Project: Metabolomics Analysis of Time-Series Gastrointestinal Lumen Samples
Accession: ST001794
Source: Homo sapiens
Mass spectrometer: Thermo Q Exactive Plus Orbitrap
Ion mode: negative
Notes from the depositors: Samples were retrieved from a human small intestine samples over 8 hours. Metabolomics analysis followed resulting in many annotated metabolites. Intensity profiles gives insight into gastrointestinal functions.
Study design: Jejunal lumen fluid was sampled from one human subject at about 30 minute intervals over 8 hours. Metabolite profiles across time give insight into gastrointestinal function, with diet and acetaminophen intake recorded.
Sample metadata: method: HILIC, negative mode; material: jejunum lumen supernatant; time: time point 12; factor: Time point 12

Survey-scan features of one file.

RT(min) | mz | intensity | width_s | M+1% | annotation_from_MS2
5.59 | 448.3054 | 3.8e6 | 20 | 25 |
5.59 | 293.6288 | 2.9e6 | 2 | 32 |
5.59 | 554.3444 | 1.4e6 | 2 | 28 |
5.59 | 554.3139 | 9.9e5 | 3 | 33 |
5.60 | 564.3288 | 4.0e6 | 3 | 29 | LPC 18:2, C26H50NO7P [M+HCOO]-
5.60 | 60.0367 | 1.1e6 | 1 | - |
5.62 | 540.3288 | 4.4e7 | 3 | 28 |
5.62 | 60.0368 | 1.6e6 | 3 | - |
5.62 | 480.3077 | 6.4e5 | 2 | 28 |
5.63 | 286.6210 | 7.8e5 | 2 | 28 |
5.63 | 292.6210 | 8.1e5 | 3 | 35 |
5.64 | 538.3134 | 2.8e6 | 2 | 29 |
5.64 | 91.0021 | 1.0e6 | 3 | - |
5.65 | 556.3293 | 3.4e7 | 3 | 33 |
5.65 | 507.2218 | 1.6e6 | 2 | 30 |
5.65 | 526.3133 | 6.7e5 | 2 | 26 |
5.66 | 279.6131 | 2.4e7 | 2 | 31 |
5.66 | 280.6111 | 1.7e6 | 2 | 35 |
5.66 | 61.8146 | 8.7e5 | 1 | - |
5.66 | 560.2339 | 7.2e5 | 2 | 35 |
5.67 | 514.2826 | 1.4e6 | 3 | 29 |
5.67 | 91.0021 | 9.5e5 | 9 | - |
5.69 | 197.0667 | 1.9e6 | 3 | 8 | 5-Acetylamino-6-amino-3-methyluracil, C7H10N4O3 [M-H]-
5.69 | 512.2977 | 1.3e6 | 2 | 27 | LPC 14:0, C22H46NO7P [M+HCOO]-
5.71 | 277.1547 | 1.8e6 | 2 | 17 |
5.74 | 554.3138 | 6.1e6 | 2 | 34 |
5.74 | 462.2847 | 4.7e6 | 4 | 28 |
5.76 | 478.3158 | 1.6e6 | 3 | 30 |
5.76 | 286.6210 | 1.5e6 | 2 | 29 |
5.76 | 512.2671 | 6.4e5 | 2 | 29 |
5.78 | 277.1548 | 2.1e6 | 3 | 16 |
5.80 | 280.6209 | 3.1e7 | 2 | 30 |
5.80 | 562.2496 | 9.4e6 | 2 | 29 |
5.80 | 279.6133 | 4.5e6 | 2 | 33 |
5.80 | 281.6190 | 1.9e6 | 2 | 36 |
5.81 | 91.0021 | 9.3e5 | 2 | - |
5.81 | 480.3083 | 7.3e5 | 2 | 27 |
5.82 | 157.0352 | 1.0e6 | 3 | 5 | C4H5N4O3-
5.83 | 473.2753 | 7.5e5 | 3 | 29 |
5.83 | 91.0021 | 8.5e5 | 4 | - |
5.85 | 328.1609 | 2.2e6 | 2 | 36 |
5.86 | 464.2767 | 6.8e5 | 2 | 23 | LPE 17:1, C22H44NO7P [M-H]-
5.87 | 514.2828 | 7.2e5 | 3 | 33 |
5.89 | 316.9961 | 7.6e5 | 4 | 13 | C11H9O9S-
5.89 | 572.3247 | 6.3e5 | 3 | 31 |
5.90 | 481.2428 | 2.1e6 | 2 | 28 |
5.91 | 266.6055 | 6.8e5 | 2 | 30 |
5.92 | 342.2386 | 1.4e6 | 3 | 19 | C17H32N3O4-
5.92 | 378.2153 | 6.9e5 | 3 | 18 |
5.94 | 209.0655 | 2.3e6 | 3 | 8 |
5.94 | 199.0365 | 1.6e6 | 3 | 7 |
5.94 | 367.1021 | 1.9e6 | 22 | 18 | 3-O-Feruloylquinic acid, C17H20O9 [M-H]-
5.96 | 355.1662 | 4.2e6 | 2 | 42 |
5.98 | 464.3000 | 5.4e6 | 3 | 29 |
5.99 | 336.1584 | 1.1e6 | 2 | 36 |
6.01 | 185.0302 | 5.7e6 | 8 | 5 |
6.01 | 228.0363 | 3.8e6 | 8 | 6 | C6H6N5O5-
6.01 | 512.2670 | 3.1e6 | 3 | 29 |
6.01 | 142.0242 | 1.3e6 | 8 | 4 |
6.02 | 355.1662 | 2.4e6 | 2 | 38 |
6.03 | 263.1028 | 2.1e6 | 3 | 15 | Phenylacetylglutamine, C13H16N2O4 [M-H]-
6.04 | 526.2463 | 2.7e6 | 2 | 28 |
6.08 | 328.1609 | 1.0e6 | 3 | 35 |
6.09 | 473.1437 | 1.4e6 | 4 | 27 | C24H25O10-
6.10 | 181.0353 | 2.7e6 | 3 | 7 |
6.12 | 142.0242 | 7.0e5 | 5 | - |
6.15 | 528.2983 | 3.3e6 | 2 | 30 |
6.16 | 514.2825 | 6.0e6 | 2 | 30 |
6.16 | 316.1654 | 1.7e6 | 2 | 17 |
6.16 | 231.9305 | 1.2e6 | 34 | - |
6.19 | 528.2622 | 1.4e6 | 2 | 32 |
6.20 | 243.1703 | 5.0e6 | 3 | 14 |
6.21 | 227.1025 | 1.2e6 | 2 | 11 | C10H15N2O4-
6.21 | 91.0021 | 8.7e5 | 10 | - |
6.22 | 328.1608 | 7.1e5 | 2 | 34 |
6.25 | 464.2997 | 3.5e8 | 3 | 29 |
6.25 | 116.0747 | 3.8e6 | 3 | - |
6.25 | 116.0774 | 1.9e6 | 3 | - |
6.25 | 116.3256 | 1.1e6 | 3 | - |
6.28 | 128.5704 | 2.3e6 | 1 | - |
6.28 | 514.4854 | 7.2e5 | 1 | 31 |
6.29 | 514.0703 | 9.9e5 | 2 | 29 |
6.29 | 514.5057 | 8.0e5 | 2 | 30 |
6.29 | 514.2822 | 2.6e8 | 3 | 30 |
6.29 | 517.2812 | 2.9e6 | 3 | 22 |
6.29 | 128.5735 | 1.4e6 | 3 | - |
6.29 | 128.8212 | 8.8e5 | 3 | - |
6.34 | 448.3055 | 9.6e5 | 19 | 31 |
6.34 | 277.1547 | 6.4e5 | 3 | 18 | H-Leu-Phe-OH, C15H22N2O3 [M-H]-
6.35 | 512.2670 | 1.1e6 | 2 | 29 |
6.36 | 91.0021 | 9.5e5 | 50 | - |
6.36 | 528.2617 | 2.4e7 | 2 | 29 |
6.36 | 263.6272 | 3.3e6 | 2 | 31 |
6.38 | 462.2848 | 1.3e6 | 3 | 29 |
6.41 | 287.6107 | 2.4e6 | 3 | 32 |
6.43 | 519.0763 | 7.0e5 | 2 | 27 |
6.43 | 500.2666 | 7.9e5 | 2 | 29 |
6.46 | 288.6185 | 7.2e6 | 2 | 31 |
6.46 | 578.2447 | 3.3e6 | 2 | 29 |
6.50 | 311.0697 | 8.1e5 | 3 | 15 |
6.53 | 231.9305 | 1.3e6 | 31 | - |
6.53 | 367.1021 | 1.7e6 | 22 | 17 | 3-O-Feruloylquinic acid, C17H20O9 [M-H]-
6.53 | 259.0748 | 1.6e6 | 3 | 10 |
6.55 | 524.2976 | 2.8e6 | 2 | 27 | LPS 18:0, C24H48NO9P [M-H]-
6.58 | 181.0353 | 2.8e6 | 3 | 6 | C6H5N4O3-
6.60 | 565.3003 | 6.4e5 | 2 | 31 |
6.65 | 228.0363 | 8.5e6 | 4 | 6 | C6H6N5O5-
6.65 | 185.0302 | 1.6e6 | 5 | 6 |
6.65 | 457.0808 | 6.7e5 | 2 | 13 |
6.71 | 387.0710 | 1.1e6 | 3 | 23 |
6.72 | 363.1638 | 8.7e5 | 3 | 37 |
6.74 | 182.0306 | 2.0e6 | 6 | 5 | C5H4N5O3-
6.74 | 411.0754 | 6.4e5 | 5 | 11 |
6.76 | 494.3110 | 7.8e5 | 2 | 30 |
6.77 | 263.1393 | 7.8e5 | 2 | 16 | Valylphenylalanine, C14H20N2O3 [M-H]-
6.79 | 229.1547 | 1.7e6 | 3 | 12 | C11H21N2O3-
6.81 | 162.8376 | 2.6e6 | 1 | 5 |
6.82 | 197.8066 | 5.2e6 | 2 | 2 |
6.82 | 195.8097 | 4.6e6 | 2 | 2 |
6.82 | 255.8212 | 2.7e6 | 3 | - |
6.82 | 257.8182 | 2.4e6 | 3 | - |
6.82 | 259.8153 | 7.7e5 | 3 | - |
6.83 | 92.9264 | 1.3e6 | 2 | - |
6.83 | 94.9235 | 7.4e5 | 2 | - |
6.83 | 509.2739 | 8.0e5 | 2 | 33 |
6.84 | 208.9334 | 9.4e5 | 2 | - |
6.89 | 134.8931 | 9.2e5 | 6 | - |
6.90 | 208.9334 | 1.1e6 | 2 | - |
6.91 | 352.1026 | 1.2e6 | 4 | 18 | C16H18NO8-
6.91 | 92.9264 | 1.1e6 | 3 | - |
6.91 | 367.1021 | 1.0e6 | 4 | 19 | 3-O-Feruloylquinic acid, C17H20O9 [M-H]-
6.91 | 94.9235 | 7.6e5 | 4 | - |
6.91 | 334.1165 | 6.4e5 | 3 | 14 |
6.92 | 160.8406 | 3.7e6 | 6 | - |
6.92 | 255.8212 | 3.5e6 | 5 | - |
6.92 | 257.8182 | 3.5e6 | 5 | - |
6.92 | 259.8152 | 1.2e6 | 5 | - |
6.92 | 448.1599 | 1.1e6 | 2 | 25 |
6.94 | 92.9264 | 8.3e5 | 2 | - |
6.94 | 197.8066 | 7.2e6 | 3 | 2 |
6.94 | 195.8096 | 5.8e6 | 3 | 2 |
6.94 | 162.8376 | 3.5e6 | 6 | - |
6.94 | 164.8346 | 1.1e6 | 6 | - |
6.94 | 201.8007 | 7.9e5 | 3 | 3 |
6.97 | 203.0813 | 1.8e6 | 2 | 12 | Tryptophan, C11H12N2O2 [M-H]-
7.00 | 164.0702 | 2.0e6 | 3 | 10 | C9H11NO2 [M-H]-
7.00 | 231.9305 | 1.3e6 | 6 | - |
7.00 | 124.9898 | 1.3e6 | 3 | 2 |
7.00 | 414.1789 | 6.7e5 | 3 | 21 |
7.00 | 378.2022 | 6.7e5 | 3 | 21 |
7.01 | 330.2024 | 7.6e5 | 2 | 17 |
7.07 | 128.9579 | 4.7e6 | 4 | 2 |
7.12 | 130.0857 | 1.4e6 | 3 | 7 |
7.14 | 151.0596 | 1.0e6 | 2 | 6 |
7.14 | 237.0605 | 2.1e6 | 2 | 9 | C8H13O8-
7.16 | 273.0374 | 9.6e5 | 3 | 8 |
7.19 | 91.0021 | 7.3e5 | 7 | - |
7.31 | 231.9306 | 1.8e6 | 15 | - |
7.32 | 112.9840 | 7.8e5 | 3 | - |
7.35 | 112.9840 | 8.0e5 | 1 | - |
7.39 | 258.0741 | 2.5e6 | 3 | 8 | C8H17ClNO6-
7.39 | 91.0021 | 6.9e5 | 3 | - |
7.41 | 112.9840 | 9.9e5 | 4 | - |
7.41 | 91.0021 | 6.4e5 | 2 | - |
7.44 | 91.0021 | 6.8e5 | 5 | - |
7.45 | 112.9840 | 1.3e6 | 3 | - |
7.45 | 208.9334 | 6.7e5 | 15 | - |
7.50 | 112.9840 | 1.5e6 | 3 | - |
7.51 | 353.0867 | 8.4e5 | 27 | 17 | Chlorogenic Acid, C16H18O9 [M-H]-
7.53 | 155.0083 | 2.3e6 | 1 | 7 |
7.53 | 111.0184 | 1.8e6 | 1 | 6 |
7.53 | 112.9840 | 1.5e6 | 2 | - |
7.53 | 91.0021 | 6.6e5 | 1 | - |
7.54 | 155.0083 | 2.9e6 | 2 | 6 |
7.54 | 111.0184 | 2.5e6 | 2 | 4 |
7.55 | 91.0021 | 6.5e5 | 2 | - |
7.56 | 112.9840 | 1.5e6 | 2 | - |
7.56 | 172.9565 | 7.0e5 | 18 | - |
7.57 | 112.9840 | 1.6e6 | 1 | - |
7.60 | 112.9840 | 1.7e6 | 2 | - |
7.61 | 89.0228 | 6.5e5 | 3 | - |
7.62 | 89.0228 | 6.8e5 | 3 | - |
7.66 | 215.0316 | 3.4e6 | 12 | 7 |
7.66 | 112.9840 | 2.0e6 | 7 | - |
7.66 | 179.0547 | 6.7e5 | 12 | 8 |
7.69 | 233.0656 | 8.2e5 | 16 | 10 | C9H13O7-
7.70 | 269.0593 | 3.4e6 | 3 | 11 |
7.70 | 182.0267 | 2.0e6 | 3 | 8 | C8H8NO2S-
7.75 | 112.9840 | 1.7e6 | 2 | - |
7.79 | 112.9840 | 1.3e7 | 2 | 1 |
7.83 | 91.0021 | 6.8e5 | 5 | - |
7.84 | 112.9839 | 5.8e7 | 2 | 2 |
7.86 | 112.9839 | 6.1e7 | 2 | 2 |
7.86 | 180.9716 | 2.6e6 | 5 | 4 |
7.87 | 248.9594 | 4.4e6 | 4 | 4 |
7.87 | 316.9467 | 2.7e6 | 5 | 6 |
7.87 | 384.9341 | 1.3e6 | 9 | 7 |
7.87 | 452.9214 | 8.5e5 | 12 | 9 |
7.92 | 181.0704 | 6.4e5 | 5 | 7 |
8.02 | 217.1182 | 3.6e6 | 2 | 9 | C9H17N2O4-
8.04 | 259.1291 | 8.0e5 | 2 | 12 |
8.05 | 173.0917 | 1.7e6 | 5 | 8 |
8.12 | 245.1133 | 9.9e5 | 2 | 11 | C10H17N2O5-
8.12 | 274.1401 | 1.4e6 | 2 | 11 |
8.12 | 256.0930 | 1.0e6 | 2 | 10 |
8.14 | 112.9840 | 1.2e6 | 1 | - |
8.15 | 318.1660 | 7.8e5 | 3 | 14 |
8.16 | 217.1182 | 3.4e6 | 3 | 9 | C9H17N2O4-
8.16 | 288.1556 | 7.5e5 | 2 | 14 |
8.16 | 403.2186 | 6.6e5 | 2 | 19 | C17H31N4O7-
8.20 | 244.1293 | 2.2e6 | 3 | 10 |
8.20 | 346.1609 | 8.8e5 | 3 | 15 | C14H24N3O7-
8.22 | 203.1025 | 7.5e6 | 2 | 9 |
8.22 | 353.0867 | 4.3e6 | 4 | 18 | Chlorogenic Acid, C16H18O9 [M-H]-
8.22 | 258.1451 | 1.2e6 | 2 | 12 |
8.22 | 233.0656 | 8.8e5 | 5 | 11 | C9H13O7-
8.23 | 231.9306 | 4.7e6 | 49 | - |
8.23 | 274.1401 | 1.5e6 | 2 | 11 |
8.23 | 187.9405 | 1.4e6 | 49 | - |
8.23 | 112.9840 | 1.1e6 | 3 | - |
8.23 | 359.1926 | 1.0e6 | 3 | 17 |
8.25 | 230.1136 | 4.3e6 | 2 | 10 | C9H16N3O4-
8.26 | 267.1455 | 6.9e5 | 3 | 13 |
8.27 | 245.1133 | 2.0e6 | 3 | 11 | C10H17N2O5-
8.31 | 112.9841 | 9.8e5 | 5 | - |
8.35 | 112.9841 | 8.4e5 | 5 | - |
8.36 | 244.1293 | 6.3e5 | 3 | 11 |
8.39 | 118.0494 | 6.3e6 | 4 | 5 |
8.40 | 123.0808 | 2.9e6 | 2 | 5 |
8.41 | 245.1134 | 2.4e6 | 2 | 12 | Val-Glu, C10H18N2O5 [M-H]-
8.41 | 267.0979 | 9.4e5 | 2 | 14 |
8.43 | 231.0976 | 1.7e6 | 2 | 10 | C9H15N2O5-
8.45 | 331.1613 | 3.2e6 | 3 | 14 |
8.46 | 159.0761 | 1.6e6 | 2 | 6 |
8.46 | 321.0817 | 8.5e5 | 2 | 13 |
8.48 | 203.1025 | 2.3e6 | 3 | 8 |
8.48 | 112.9841 | 6.6e5 | 4 | - |
8.49 | 304.1505 | 1.3e6 | 3 | 13 |
8.51 | 377.0844 | 1.9e6 | 5 | 14 |
8.51 | 112.9841 | 7.4e5 | 3 | - |
8.54 | 287.1352 | 1.2e6 | 3 | 11 | C11H19N4O5-
8.54 | 112.9841 | 7.3e5 | 2 | - |
8.55 | 91.0021 | 8.9e5 | 54 | - |
8.55 | 244.1293 | 7.6e5 | 3 | 10 |
8.55 | 387.1133 | 6.5e5 | 5 | 15 |
8.58 | 231.0976 | 1.3e6 | 3 | 9 |
8.61 | 189.0868 | 7.6e5 | 3 | 8 |
8.62 | 304.1504 | 1.2e6 | 3 | 13 |
8.63 | 112.9841 | 8.5e5 | 7 | 3 |
8.68 | 164.0372 | 1.1e6 | 3 | - | Methionine sulfoxide, C5H11NO3S [M-H]-
8.70 | 302.1001 | 9.8e5 | 3 | 9 |
8.72 | 145.0603 | 1.4e7 | 4 | 6 |
8.73 | 150.0917 | 9.1e6 | 4 | 6 |
8.73 | 149.0855 | 7.8e5 | 3 | - |
8.79 | 107.0525 | 6.6e6 | 2 | 3 |
8.79 | 104.0337 | 3.7e6 | 3 | 3 |
8.80 | 253.1297 | 9.2e5 | 3 | 13 |
8.81 | 189.0867 | 2.5e6 | 3 | 7 |
8.83 | 290.1349 | 7.3e5 | 3 | 12 |
8.86 | 131.0447 | 2.3e6 | 4 | 2 |
8.86 | 134.0635 | 8.7e5 | 4 | 4 |
8.86 | 337.0767 | 8.0e5 | 3 | 13 |
8.87 | 105.0733 | 6.5e5 | 2 | 4 |
8.88 | 149.0632 | 1.5e7 | 3 | 4 |
8.88 | 151.0757 | 7.5e6 | 3 | 6 |
8.89 | 146.0444 | 5.2e6 | 3 | 5 | C5H9NO4 [M-H]-
8.89 | 150.0665 | 8.0e5 | 3 | - |
8.89 | 148.0570 | 7.2e5 | 3 | 12 |
8.91 | 105.0733 | 6.4e5 | 3 | 4 |
8.92 | 217.0818 | 1.7e6 | 2 | 9 |
8.93 | 219.0975 | 1.8e6 | 3 | 9 |
8.94 | 175.0710 | 2.9e6 | 3 | 6 | C6H11N2O4-
8.96 | 553.2252 | 1.1e6 | 3 | 26 |
8.96 | 225.0605 | 1.0e6 | 3 | 7 | C7H13O8-
8.96 | 215.0316 | 6.9e5 | 2 | 6 |
8.98 | 217.0818 | 1.3e6 | 3 | 8 |
8.98 | 202.0821 | 9.4e5 | 3 | 7 | C7H12N3O4-
9.06 | 387.1132 | 2.1e6 | 6 | 14 |
9.06 | 377.0844 | 1.6e6 | 7 | 13 |
9.07 | 203.0661 | 2.3e6 | 3 | 7 | C7H11N2O5-
9.09 | 112.9840 | 6.5e5 | 6 | - |
9.11 | 112.9841 | 6.5e5 | 4 | - |
9.14 | 473.1988 | 6.3e5 | 2 | 20 |
9.15 | 175.0710 | 2.8e6 | 3 | 7 |
9.18 | 267.0714 | 1.0e6 | 3 | 9 |
9.19 | 482.2356 | 6.9e5 | 3 | 23 |
9.21 | 112.9841 | 6.9e5 | 3 | - |
9.24 | 247.0926 | 1.1e6 | 3 | 10 | Glu-Thr, C9H16N2O6 [M-H]-
9.24 | 205.0818 | 1.9e6 | 4 | 9 |
9.25 | 203.0662 | 7.6e5 | 5 | 8 | C7H11N2O5-
9.29 | 161.0555 | 1.2e6 | 3 | 6 |
9.29 | 232.0931 | 8.5e5 | 2 | 9 |
9.32 | 549.1665 | 2.1e6 | 3 | 22 |
9.32 | 539.1377 | 7.2e5 | 3 | 22 |
9.33 | 236.0227 | 1.2e6 | 6 | - |
9.34 | 275.0880 | 8.9e5 | 3 | 10 | C10H15N2O7-
9.35 | 135.0476 | 1.9e6 | 2 | - |
9.37 | 193.0342 | 7.2e6 | 16 | 6 | C6H9O7-
9.38 | 135.0476 | 3.6e6 | 2 | - |
9.39 | 233.0771 | 1.1e6 | 2 | 9 |
9.41 | 135.0476 | 3.9e6 | 2 | - |
9.41 | 232.0931 | 2.0e6 | 2 | 8 |
9.41 | 260.0882 | 1.1e6 | 3 | 11 |
9.44 | 549.1665 | 1.0e6 | 3 | 23 |
9.48 | 219.0611 | 9.8e5 | 3 | 8 |
9.52 | 232.0928 | 8.0e5 | 2 | 8 | C8H14N3O5-
9.52 | 191.0659 | 1.5e6 | 2 | 7 |
9.53 | 188.0664 | 1.3e6 | 2 | 7 | C6H10N3O4-
9.54 | 218.0771 | 1.6e6 | 2 | 7 | C7H12N3O5-
9.57 | 549.1658 | 2.3e6 | 2 | 22 |
9.57 | 539.1371 | 8.8e5 | 3 | 22 |
9.60 | 180.1469 | 1.6e6 | 3 | 6 |
9.60 | 173.1030 | 1.3e7 | 3 | 7 | C6H14N4O2 [M-H]-
9.60 | 154.0607 | 4.2e6 | 2 | - | C6H8N3O2-
9.60 | 131.0810 | 1.5e6 | 3 | 5 |
9.62 | 218.0771 | 9.1e5 | 3 | 8 | C7H12N3O5-
9.64 | 91.0021 | 9.5e5 | 47 | - |
9.65 | 245.0882 | 6.4e5 | 2 | 8 | C8H13N4O5-
9.67 | 154.0607 | 5.8e6 | 4 | 7 | C6H8N3O2-
9.67 | 179.0547 | 4.8e6 | 11 | 6 |
9.67 | 135.0475 | 4.8e6 | 10 | 5 |
9.67 | 145.0967 | 4.6e6 | 3 | 6 |
9.67 | 159.0921 | 3.7e6 | 4 | 6 |
9.67 | 135.0284 | 8.5e5 | 5 | 6 |
9.69 | 225.0982 | 1.5e6 | 3 | 11 | C9H13N4O3-
9.71 | 275.0990 | 1.4e6 | 2 | 10 | C9H15N4O6-
9.86 | 135.0475 | 8.2e5 | 14 | - |
9.91 | 333.0583 | 6.5e5 | 2 | 11 |
10.00 | 91.0021 | 8.7e5 | 24 | - |
10.03 | 191.0547 | 1.3e7 | 14 | 8 |
10.05 | 96.9585 | 4.3e6 | 1 | - |
10.06 | 191.0186 | 8.3e5 | 2 | 7 |
10.07 | 383.1184 | 1.9e6 | 5 | 16 |
10.08 | 307.1502 | 6.8e5 | 4 | 13 |
10.09 | 158.9770 | 5.0e6 | 1 | - |
10.10 | 114.9871 | 6.5e5 | 1 | 3 |
10.11 | 272.9581 | 4.6e6 | 3 | 27 |
10.11 | 114.9871 | 1.1e6 | 2 | 2 |
10.11 | 158.9770 | 1.3e7 | 1 | 11 |
10.12 | 130.9821 | 1.4e6 | 1 | 2 |
10.26 | 91.0021 | 8.5e5 | 38 | - |
10.30 | 191.0548 | 9.3e6 | 17 | 8 |
10.47 | 174.9547 | 5.9e6 | 27 | 4 |
10.48 | 304.9132 | 6.5e5 | 18 | - |
11.00 | 91.0021 | 8.5e5 | 14 | - |
11.04 | 91.0021 | 8.2e5 | 5 | - |
11.15 | 91.0021 | 8.2e5 | 3 | - |
11.23 | 162.8377 | 7.0e5 | 2 | - |
11.27 | 162.8377 | 7.0e5 | 2 | - |
11.28 | 91.0022 | 8.4e5 | 10 | - |
11.31 | 162.8377 | 7.4e5 | 3 | - |
11.39 | 91.0022 | 7.8e5 | 4 | - |
11.41 | 91.0021 | 7.8e5 | 6 | - |
11.45 | 162.8377 | 7.8e5 | 3 | - |
11.50 | 146.9371 | 6.5e5 | 1 | - |
11.53 | 146.9371 | 6.4e5 | 1 | - |
11.55 | 146.9371 | 6.5e5 | 1 | - |
11.55 | 162.8377 | 7.3e5 | 3 | - |
11.56 | 91.0021 | 8.4e5 | 13 | - |
11.56 | 162.8377 | 7.4e5 | 3 | - |
11.58 | 146.9371 | 6.6e5 | 3 | - |
11.63 | 146.9371 | 6.7e5 | 2 | - |
11.64 | 162.8377 | 7.7e5 | 2 | - |
11.69 | 160.8406 | 9.9e5 | 41 | - |
11.70 | 162.8377 | 9.2e5 | 4 | - |
11.70 | 146.9371 | 6.8e5 | 4 | 3 |
11.73 | 162.8377 | 1.1e6 | 2 | - |
11.73 | 178.9765 | 8.4e5 | 32 | 4 |
11.73 | 190.9272 | 8.2e5 | 134 | - |
11.73 | 146.9371 | 6.7e5 | 2 | - |
11.74 | 180.9721 | 1.1e6 | 34 | 4 |
11.74 | 91.0021 | 8.4e5 | 15 | - |
11.74 | 230.9549 | 6.3e5 | 42 | - |
11.82 | 162.8377 | 1.1e6 | 6 | - |
11.84 | 146.9371 | 6.7e5 | 1 | - |
11.95 | 162.8377 | 1.1e6 | 2 | - |
11.98 | 91.0021 | 8.9e5 | 3 | - |
12.00 | 162.8377 | 1.1e6 | 2 | - |
12.06 | 162.8377 | 1.3e6 | 3 | - |
12.12 | 162.8377 | 1.2e6 | 2 | - |
12.21 | 112.9841 | 6.4e5 | 12 | - |
12.21 | 162.8377 | 1.3e6 | 3 | - |
12.22 | 91.0021 | 7.8e5 | 2 | - |
12.26 | 162.8377 | 1.5e6 | 8 | - |
12.34 | 91.0022 | 8.4e5 | 6 | - |
12.38 | 162.8377 | 1.4e6 | 3 | - |
12.38 | 112.9841 | 7.5e5 | 9 | - |
12.40 | 91.0022 | 8.4e5 | 3 | - |
12.41 | 160.8407 | 1.6e6 | 102 | - |
12.41 | 162.8377 | 1.5e6 | 5 | 3 |
12.41 | 91.0022 | 8.6e5 | 2 | - |
12.46 | 91.0021 | 8.2e5 | 3 | - |
12.47 | 112.9841 | 7.8e5 | 4 | - |
12.51 | 162.8377 | 1.4e6 | 5 | - |
12.55 | 91.0022 | 8.4e5 | 4 | - |
12.56 | 91.0022 | 8.2e5 | 2 | - |
12.58 | 112.9841 | 8.3e5 | 5 | - |
12.58 | 162.8377 | 1.3e6 | 2 | - |
12.66 | 162.8377 | 1.3e6 | 3 | - |
12.67 | 91.0022 | 8.2e5 | 5 | - |
